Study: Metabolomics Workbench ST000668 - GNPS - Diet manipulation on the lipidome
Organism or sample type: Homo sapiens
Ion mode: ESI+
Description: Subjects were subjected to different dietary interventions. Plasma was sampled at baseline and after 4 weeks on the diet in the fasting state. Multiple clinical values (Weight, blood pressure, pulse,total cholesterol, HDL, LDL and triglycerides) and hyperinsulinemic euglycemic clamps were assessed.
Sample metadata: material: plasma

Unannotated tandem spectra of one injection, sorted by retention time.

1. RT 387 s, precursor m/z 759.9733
86.0975   29, 124.9998   75, 184.0727   999, 184.9599   44, 185.0753   360, 186.0773   26, 497.3405   21, 757.1398   88

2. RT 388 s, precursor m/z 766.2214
125.0003   49, 184.0730   999, 185.0760   210, 759.5684   706, 760.5726   71

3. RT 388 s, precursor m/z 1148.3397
184.0724   202, 581.5400   45, 597.4827   23, 625.5121   45, 721.4785   63, 758.5682   908, 759.5688   670, 760.5734   65, 766.5715   329, 780.5500   999, 781.5527   213

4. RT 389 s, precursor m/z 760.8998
124.9995   34, 184.0728   999, 185.0756   448, 186.0773   208, 758.1403   86

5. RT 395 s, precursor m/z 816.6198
184.0726   260, 758.5675   999, 784.5818   201, 816.6187   216

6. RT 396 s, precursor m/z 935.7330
184.0724   74, 644.4587   25, 758.5676   999, 784.5849   25, 816.6203   205, 882.6873   50, 900.6966   34, 935.7331   178

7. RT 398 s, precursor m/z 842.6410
184.0728   271, 367.3343   22, 746.5680   854, 784.5838   999, 824.6473   24, 842.6354   264

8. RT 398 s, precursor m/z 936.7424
184.0725   75, 277.2154   22, 467.3701   24, 545.3819   35, 589.4800   87, 627.4630   35, 746.5668   206, 759.5688   37, 761.5872   31, 783.6125   39, 784.5827   999, 801.6222   50, 824.6432   31, 842.6365   223, 865.6870   31, 883.6982   112, 901.7066   35, 936.7452   490

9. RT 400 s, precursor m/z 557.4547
155.1423   27, 327.2520   142, 355.2826   999, 367.3342   23, 369.3506   208, 383.3149   758, 385.3448   27, 544.4562   762, 557.4567   36

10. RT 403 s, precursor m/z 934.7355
184.0728   139, 293.2101   21, 589.4802   45, 605.4747   58, 643.4549   72, 775.5687   42, 810.5977   999, 865.6876   32, 881.6850   78, 899.6945   87, 934.7308   456

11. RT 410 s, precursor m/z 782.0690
184.0732   639, 577.5187   23, 599.4990   76, 723.4925   114, 739.6087   25, 757.5487   23, 757.6203   999, 760.5811   23, 761.5906   24

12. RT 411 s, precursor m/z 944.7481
184.0734   67, 577.5187   21, 599.4995   70, 611.4646   24, 723.4927   87, 757.6200   232, 777.6006   51, 782.5669   999, 784.5867   24, 791.6165   61, 809.6276   36, 873.6930   75, 891.7057   319, 909.7152   86, 944.7503   330
